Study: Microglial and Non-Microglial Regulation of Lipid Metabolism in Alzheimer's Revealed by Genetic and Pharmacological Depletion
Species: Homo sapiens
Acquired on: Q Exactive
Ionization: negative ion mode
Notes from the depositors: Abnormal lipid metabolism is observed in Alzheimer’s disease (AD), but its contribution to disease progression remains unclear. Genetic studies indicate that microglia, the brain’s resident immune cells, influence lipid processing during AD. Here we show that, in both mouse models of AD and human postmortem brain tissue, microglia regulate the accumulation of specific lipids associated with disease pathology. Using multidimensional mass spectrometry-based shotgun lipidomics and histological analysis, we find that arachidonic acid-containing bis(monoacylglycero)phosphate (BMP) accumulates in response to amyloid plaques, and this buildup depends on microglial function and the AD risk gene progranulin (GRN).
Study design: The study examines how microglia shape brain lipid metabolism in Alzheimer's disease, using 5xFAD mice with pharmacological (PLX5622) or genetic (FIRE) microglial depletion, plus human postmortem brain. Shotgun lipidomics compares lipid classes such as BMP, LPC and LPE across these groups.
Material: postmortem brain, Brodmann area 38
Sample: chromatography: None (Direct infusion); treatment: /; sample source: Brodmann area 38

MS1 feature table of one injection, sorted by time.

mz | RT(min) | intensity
607.467 | 3.76 | 4.1e4
783.530 | 3.77 | 8.4e4
908.917 | 3.77 | 7.2e4
566.345 | 3.77 | 6.7e4
827.450 | 3.77 | 6.4e4
699.490 | 3.77 | 6.4e4
780.583 | 3.77 | 6.0e4
563.498 | 3.77 | 5.9e4
710.945 | 3.77 | 5.5e4
870.468 | 3.77 | 5.4e4
863.602 | 3.78 | 8.3e4
607.883 | 3.78 | 6.7e4
674.478 | 3.78 | 6.6e4
701.486 | 3.78 | 5.9e4
676.942 | 3.79 | 7.5e4
861.633 | 3.79 | 8.4e4
595.883 | 3.79 | 7.8e4
957.780 | 3.79 | 6.3e4
880.505 | 3.80 | 7.2e4
896.557 | 3.80 | 5.9e4
591.577 | 3.81 | 4.0e4
584.351 | 3.82 | 4.9e4
975.913 | 3.83 | 7.1e4
885.598 | 3.83 | 4.3e4
736.434 | 3.84 | 8.8e4
719.481 | 3.84 | 6.6e4
667.593 | 3.84 | 5.0e4
994.934 | 3.84 | 3.9e4
724.426 | 3.85 | 6.4e4
717.520 | 3.85 | 6.0e4
760.542 | 3.85 | 5.7e4
863.607 | 3.86 | 6.4e4
869.602 | 3.87 | 8.8e4
804.559 | 3.87 | 7.6e4
600.526 | 3.87 | 7.5e4
820.556 | 3.87 | 6.1e4
823.560 | 3.87 | 6.1e4
863.649 | 3.88 | 7.1e4
606.875 | 3.88 | 6.9e4
820.541 | 3.89 | 8.1e4
603.317 | 3.89 | 6.0e4
618.373 | 3.90 | 7.4e4
910.929 | 3.90 | 4.7e4
710.615 | 3.90 | 4.5e4
745.551 | 3.92 | 8.2e4
821.849 | 3.92 | 5.7e4
625.938 | 3.93 | 7.3e4
581.366 | 3.93 | 6.0e4
580.358 | 3.93 | 5.4e4
794.525 | 3.93 | 8.6e4
875.921 | 3.93 | 8.2e4
931.628 | 3.93 | 7.5e4
698.966 | 3.93 | 6.3e4
766.565 | 3.93 | 5.5e4
770.564 | 3.93 | 4.8e4
595.883 | 3.94 | 7.2e4
620.860 | 3.94 | 6.5e4
854.490 | 3.94 | 6.2e4
822.675 | 3.94 | 5.0e4
781.527 | 3.95 | 6.9e4
806.602 | 3.96 | 6.8e4
593.231 | 3.96 | 6.5e4
587.366 | 3.97 | 7.0e4
